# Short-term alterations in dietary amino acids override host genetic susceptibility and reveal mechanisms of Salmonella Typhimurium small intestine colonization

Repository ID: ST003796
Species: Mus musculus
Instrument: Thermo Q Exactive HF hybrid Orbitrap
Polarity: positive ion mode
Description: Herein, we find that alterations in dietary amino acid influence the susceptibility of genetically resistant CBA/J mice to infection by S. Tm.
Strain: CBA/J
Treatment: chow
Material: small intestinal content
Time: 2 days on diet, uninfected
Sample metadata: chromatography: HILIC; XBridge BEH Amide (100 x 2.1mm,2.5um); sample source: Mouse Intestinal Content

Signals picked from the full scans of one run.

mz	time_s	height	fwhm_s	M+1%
499.2664	457	1.9e6	8	29
274.1397	457	4.6e5	7	16
269.1609	457	2.1e6	5	14
181.1337	457	1.8e6	6	-
408.1970	457	4.6e5	6	-
641.3328	457	3.9e5	5	-
662.3356	457	3.7e5	5	30
191.1028	457	2.8e6	5	-
815.3868	457	1.2e6	6	40
609.3299	457	5.0e5	6	73
231.0977	458	5.5e5	5	-
360.1877	458	5.9e5	6	15
198.0432	458	4.3e5	5	-
437.2650	459	1.1e6	4	47
440.2504	459	3.7e5	7	22
559.3814	460	1.1e6	5	28
518.8056	460	8.1e5	4	60
875.5292	460	4.7e5	5	-
291.1550	460	3.9e5	6	14
370.1972	460	3.8e5	5	-
253.0932	461	3.5e5	5	-
374.1822	461	8.2e5	4	-
265.0853	461	2.4e6	5	10
245.1133	461	1.7e6	9	-
334.1607	461	1.1e6	12	15
302.1346	461	3.7e5	5	14
373.2809	461	9.9e5	5	22
304.1503	461	8.3e5	5	-
431.2249	461	5.0e5	5	19
345.1765	462	3.9e5	5	18
359.2400	462	2.8e6	5	15
227.1027	462	2.4e6	7	-
306.1659	462	3.5e5	5	21
258.1102	463	9.6e5	5	9
387.1872	463	5.4e5	6	-
802.3704	463	4.0e5	7	39
252.1442	463	2.3e6	1	-
173.0922	463	2.3e6	5	-
548.2493	464	3.6e5	5	23
297.1082	465	2.8e6	2	-
227.1027	465	2.2e6	6	-
286.1509	465	1.7e6	4	-
243.1453	465	7.7e5	6	-
173.0922	465	2.3e6	4	8
297.1082	466	3.3e6	3	15
657.3201	466	1.6e6	5	28
679.3020	466	7.2e5	4	26
816.4823	466	5.6e5	4	43
274.0921	466	4.5e5	18	15
256.1291	467	5.3e5	10	-
699.3562	467	3.8e5	5	74
323.1271	467	6.9e5	8	-
362.1556	468	1.8e6	10	16
705.4291	468	5.3e5	4	41
149.0268	468	4.4e5	5	-
737.3506	468	4.1e5	5	45
355.1974	468	6.7e5	6	19
244.1293	468	2.9e6	13	-
224.1130	468	2.5e6	13	-
149.0638	468	8.6e5	1	-
285.1192	468	5.6e5	5	-
390.1981	468	4.3e5	5	19
204.1061	469	6.8e5	5	-
736.8491	469	4.3e5	5	-
365.1054	470	1.1e6	13	-
190.0975	470	9.8e5	5	-
326.1821	470	4.7e5	6	-
201.0870	470	1.4e6	5	-
360.1498	470	1.4e6	7	15
234.0873	470	1.1e6	6	-
602.2778	470	5.8e5	4	-
413.1777	470	5.3e5	4	-
219.0976	470	8.9e5	9	-
101.0710	471	5.3e5	5	-
490.1765	471	5.0e5	5	20
169.0584	471	6.9e5	6	-
508.2766	471	3.7e5	5	-
102.0551	472	2.3e6	3	5
490.1967	472	4.0e5	6	-
242.1862	472	3.6e5	5	-
359.2650	472	6.6e5	5	21
396.1400	472	3.9e5	5	22
343.1974	472	3.8e5	6	-
226.1187	472	9.1e5	18	-
289.1505	472	7.8e5	6	15
256.0927	473	7.2e5	5	11
370.2083	473	3.6e5	5	17
186.1601	473	3.8e5	5	-
224.1129	473	3.2e6	13	-
145.1448	473	9.1e5	4	8
191.1026	473	3.9e5	1	-
331.1246	473	3.7e5	6	-
206.1024	473	1.0e6	20	-
546.2879	474	5.3e5	5	24
286.0532	474	4.1e5	8	-
595.3561	474	3.8e5	5	33
490.2141	474	3.7e5	9	-
431.2247	474	8.0e5	5	-
534.2406	474	7.1e5	5	23
233.1496	474	5.8e5	6	11
324.1301	474	5.0e5	6	-
342.1560	474	4.5e5	5	-
342.1406	474	3.7e5	5	23
290.1345	474	2.2e6	6	13
763.9424	475	2.2e6	5	97
190.1186	475	8.7e5	6	9
459.1971	475	1.6e6	5	25
361.1979	475	1.0e6	5	19
191.1026	475	8.8e5	4	8
482.1913	476	1.4e6	5	20
764.9454	476	8.6e5	4	-
287.1171	476	1.6e6	5	14
289.2062	476	1.6e6	5	5
388.1824	476	9.4e5	4	19
88.0397	476	4.4e5	6	-
618.3158	476	4.4e5	5	39
267.1267	477	4.7e5	18	-
230.1136	477	2.5e6	12	-
156.0768	477	4.1e5	5	-
322.1066	477	4.0e5	5	15
199.0826	477	3.0e6	5	8
617.8140	477	5.9e5	5	-
605.2673	477	4.9e5	5	34
200.1030	477	8.6e5	4	9
348.1763	477	6.1e5	5	19
248.1129	477	3.9e5	29	-
492.2417	478	1.3e6	7	-
288.0746	478	5.2e5	8	-
244.0928	478	4.7e5	4	-
368.2290	478	4.5e5	7	22
265.0892	478	3.6e5	5	-
486.2209	478	3.9e5	4	21
133.0608	478	1.8e6	1	-
167.1179	478	8.2e5	7	12
274.1032	478	3.6e5	5	-
314.1093	478	2.4e6	6	13
280.0919	478	5.6e5	5	11
303.1450	478	4.8e5	5	-
492.7434	479	7.0e5	6	-
403.2298	479	4.4e5	5	-
219.0976	479	1.2e6	5	10
252.1706	479	1.1e6	6	15
591.3499	479	4.4e5	5	32
622.3556	479	7.3e5	5	32
189.0870	480	1.6e6	5	10
426.2232	480	3.9e5	6	20
356.1814	480	5.6e5	4	16
639.3094	480	4.5e5	6	29
376.1713	481	6.4e5	5	-
294.1811	481	1.1e6	5	16
564.2133	481	8.3e5	7	23
184.1081	481	7.7e5	5	-
746.3554	481	4.2e5	4	43
859.4120	482	1.3e6	6	104
116.0341	482	4.8e5	5	-
199.1209	482	4.6e5	5	14
155.0427	482	4.4e5	5	-
322.1872	482	9.2e5	5	19
561.8111	482	4.8e5	5	58
746.8568	482	3.7e5	4	48
483.2560	482	3.6e5	5	-
606.3091	482	3.5e5	4	29
87.0557	482	6.3e5	5	-
419.1770	482	5.9e5	8	18
148.0605	483	1.2e6	6	-
260.1968	483	3.3e6	4	13
182.0925	483	2.6e6	2	-
177.0870	483	1.1e6	2	-
241.1294	483	3.6e5	5	-
326.1821	483	6.3e5	6	14
361.1715	484	1.8e6	7	14
359.2650	484	3.9e5	7	-
231.1452	484	9.9e5	7	12
177.0871	484	1.8e6	1	-
118.0862	484	7.4e5	76	6
687.4396	484	4.2e5	4	28
414.2022	485	4.9e5	5	24
901.4255	485	5.2e5	5	48
343.1725	485	3.9e5	5	19
177.0871	485	1.7e6	1	8
511.2510	485	3.9e5	9	-
83.0609	486	1.0e6	3	-
184.0275	486	6.8e5	3	-
113.0838	486	4.9e5	6	-
441.2165	486	4.0e5	4	24
83.0609	487	1.0e6	3	5
269.1607	487	6.0e5	5	14
398.2397	487	7.3e5	6	38
230.0772	487	4.4e5	5	10
176.1030	487	2.0e6	1	-
159.0765	488	1.8e6	1	-
304.1502	488	6.0e5	6	14
226.0798	488	4.7e5	5	-
204.0980	488	2.1e6	5	8
343.1975	488	1.2e6	6	20
393.2858	488	1.1e6	6	23
316.1502	488	4.7e5	6	17
301.1142	488	9.7e5	5	14
319.1400	489	5.7e5	5	-
303.1550	489	3.8e5	6	-
320.1452	490	7.9e5	6	15
198.0850	490	3.9e5	4	-
221.1133	490	1.2e6	6	9
239.1390	490	7.9e5	8	11
682.3641	490	7.5e5	4	71
264.0714	490	3.6e5	5	13
159.0765	490	3.4e6	2	6
228.0503	490	6.2e5	6	-
379.1280	491	5.2e5	6	-
462.2193	491	4.2e5	7	23
437.2506	491	8.8e5	8	21
796.4559	491	4.5e5	7	90
337.1103	491	4.9e5	8	-
322.1431	491	2.7e6	7	14
430.1932	491	3.7e5	7	28
473.3082	492	5.3e5	6	24
352.1172	492	4.6e5	5	15
375.2237	492	4.6e5	11	18
243.1452	492	5.3e5	6	14
375.1915	492	1.1e6	6	-
631.8404	492	4.0e5	4	62
419.7320	492	3.8e5	6	56
351.1597	492	4.5e5	6	-
272.0877	493	4.5e5	6	-
260.1969	493	1.2e6	5	-
505.3112	493	7.1e5	5	59
514.3237	493	5.3e5	13	-
276.1191	494	2.9e6	16	11
195.0865	494	2.3e6	5	-
274.1033	494	1.1e6	6	13
254.1248	494	5.4e5	6	11
465.2081	494	1.5e6	5	22
751.3567	494	5.0e5	5	82
162.0762	494	2.5e6	4	-
709.3514	494	1.9e6	5	34
735.2528	494	1.8e6	5	28
109.0284	494	5.8e5	5	-
405.1980	494	4.2e5	5	17
357.1391	494	1.9e6	5	16
678.3819	494	4.9e5	6	35
249.1082	495	2.9e6	4	11
81.0340	495	7.3e5	5	-
345.1768	495	4.0e5	7	-
535.2724	495	5.2e5	5	-
331.2339	495	4.4e5	4	17
294.1813	495	1.3e6	5	16
127.0390	495	5.0e5	6	-
721.2372	495	3.7e5	6	-
288.2282	496	3.3e6	5	15
536.2187	496	1.6e6	4	22
145.1195	496	3.7e5	6	-
302.1346	496	3.6e5	14	-
245.1133	496	3.5e5	9	-
162.0762	496	3.2e6	4	6
144.6179	496	2.6e6	5	-
263.1238	496	1.1e6	8	-
302.1710	496	9.2e5	4	-
322.1496	496	8.4e5	4	-
228.1708	496	4.0e5	6	15
545.3043	496	1.1e6	5	27
219.0977	496	9.7e5	5	9
362.1557	496	7.1e5	6	18
216.0633	496	5.0e5	5	-
145.0496	496	4.2e5	5	-
144.0656	496	5.4e5	6	-
97.0286	496	4.3e5	5	-
85.0289	497	4.8e5	5	-
522.2030	497	3.7e5	5	-
331.1611	497	6.0e5	9	-
269.1609	497	2.2e6	5	14
238.1551	497	1.6e6	5	-
415.1823	497	7.6e5	5	16
449.1878	498	6.9e5	5	-
345.2245	498	3.7e5	7	16
155.0928	499	2.9e6	2	-
612.8565	499	8.7e5	5	54
219.1341	499	1.7e6	5	-
177.0871	499	1.1e6	6	7
342.1659	500	3.6e5	6	-
155.0928	500	3.5e6	3	7
348.1401	500	1.5e6	6	13
110.0712	500	8.9e5	6	-
720.4037	500	4.5e5	4	34
205.0820	501	2.7e6	6	7
474.2922	501	5.4e5	5	23
417.2455	501	4.3e5	6	17
260.1969	501	1.8e6	5	15
187.1442	501	1.7e6	1	-
318.1295	501	1.3e6	10	15
471.2198	501	1.1e6	5	-
231.0977	502	2.5e6	2	-
347.1560	502	2.3e6	6	-
908.4469	502	1.8e6	8	42
274.2124	502	1.7e6	6	12
732.3379	502	1.2e6	5	77
137.6100	502	1.1e6	5	-
453.2455	502	9.7e5	10	21
709.8803	502	5.0e5	4	-
223.1441	502	4.5e5	5	-
359.1559	502	4.0e5	6	-
708.8774	502	1.4e6	5	73
203.1504	502	1.8e6	3	-
231.0976	503	2.6e6	4	10
151.6217	503	6.4e5	1	-
358.1719	503	3.6e5	6	-
277.1030	503	2.0e6	6	-
114.1025	503	6.0e5	5	-
375.1869	503	4.7e5	9	-
340.1978	503	8.3e5	7	17
189.1791	503	3.9e5	5	-
187.1442	504	3.5e6	4	12
505.2768	504	5.7e5	5	-
259.0925	504	4.2e5	6	17
354.2134	504	3.8e5	5	-
203.1503	504	2.6e6	4	10
248.1241	504	1.9e6	2	-
397.2193	504	4.6e5	6	21
350.1457	504	3.7e5	5	-
360.1498	505	3.4e6	7	-
543.2409	505	5.2e5	6	22
244.1780	505	5.0e5	5	-
243.1703	505	3.4e6	5	12
365.2393	505	1.6e6	5	19
365.1054	505	8.5e5	15	-
461.2352	505	4.3e5	5	31
218.1136	506	2.0e6	5	16
403.1934	506	1.1e6	6	20
151.1537	506	6.8e5	5	14
361.1532	506	6.1e5	4	-
128.6227	506	4.1e5	5	-
325.1127	506	3.7e5	6	-
152.6275	506	1.0e6	5	31
152.0996	506	6.6e5	4	-
200.1884	506	5.0e5	5	-
152.6257	506	4.6e5	4	-
303.2411	506	4.1e5	4	-
324.1301	506	3.8e5	6	-
515.3300	506	1.0e6	6	-
233.1132	506	6.3e5	5	-
721.2370	506	5.2e5	4	-
416.2364	506	4.9e5	4	-
258.1686	506	4.1e5	4	-
558.3609	506	4.0e5	4	-
382.1698	506	3.7e5	5	-
162.6165	506	3.6e5	2	-
925.8141	506	3.6e5	1	-
162.0761	507	3.0e6	7	-
235.0924	507	7.9e5	4	-
434.1880	507	3.7e5	6	-
487.3238	507	3.6e5	5	-
362.1555	507	4.9e5	6	21
304.2509	507	4.0e5	2	-
317.1455	507	1.7e6	5	-
195.0864	507	1.6e6	5	9
151.6296	507	1.4e6	1	-
536.2185	507	1.0e6	4	26
290.1345	507	4.1e5	10	-
230.1136	507	3.9e5	5	-
180.0867	507	2.1e6	6	8
187.0714	507	8.6e5	10	-
373.1717	507	8.4e5	18	12
151.6306	507	7.7e5	1	-
331.2337	507	7.3e5	4	22
186.0874	507	6.0e5	4	-
349.1352	507	5.3e5	9	-
417.2705	507	4.0e5	6	24
493.7793	507	3.6e5	3	-
204.0980	508	2.9e6	5	-
735.2525	508	1.8e6	4	30
184.1081	508	1.0e6	5	10
405.1615	508	1.0e6	6	-
379.1210	508	2.8e6	6	14
357.1389	508	1.2e6	4	-
379.1280	508	5.4e5	9	-
278.1346	508	4.8e5	7	-
401.1770	508	3.8e5	6	-
987.4828	508	3.1e6	5	61
817.3472	508	5.5e5	4	-
707.3566	508	5.0e5	4	38
600.3715	508	4.9e5	5	-
360.1403	508	4.8e5	7	13
234.0972	509	8.5e5	12	-
116.0341	509	5.4e5	6	-
533.2201	509	4.0e5	5	-
287.1349	509	4.6e5	5	15
247.1288	509	3.9e5	6	-
987.9841	509	3.2e6	4	59
238.0379	509	9.8e5	6	-
356.1926	509	5.7e5	8	21
81.0340	509	4.6e5	5	-
74.0236	509	3.9e5	5	-
291.0685	509	5.0e5	6	16
402.2458	509	3.6e5	5	-
252.1077	510	1.4e6	10	-
988.9860	510	8.6e5	5	-
88.0397	510	8.3e5	7	-
476.1609	510	4.8e5	6	21
294.1811	510	4.7e5	6	17
260.1241	510	4.3e5	9	-
575.2801	510	1.3e6	4	54
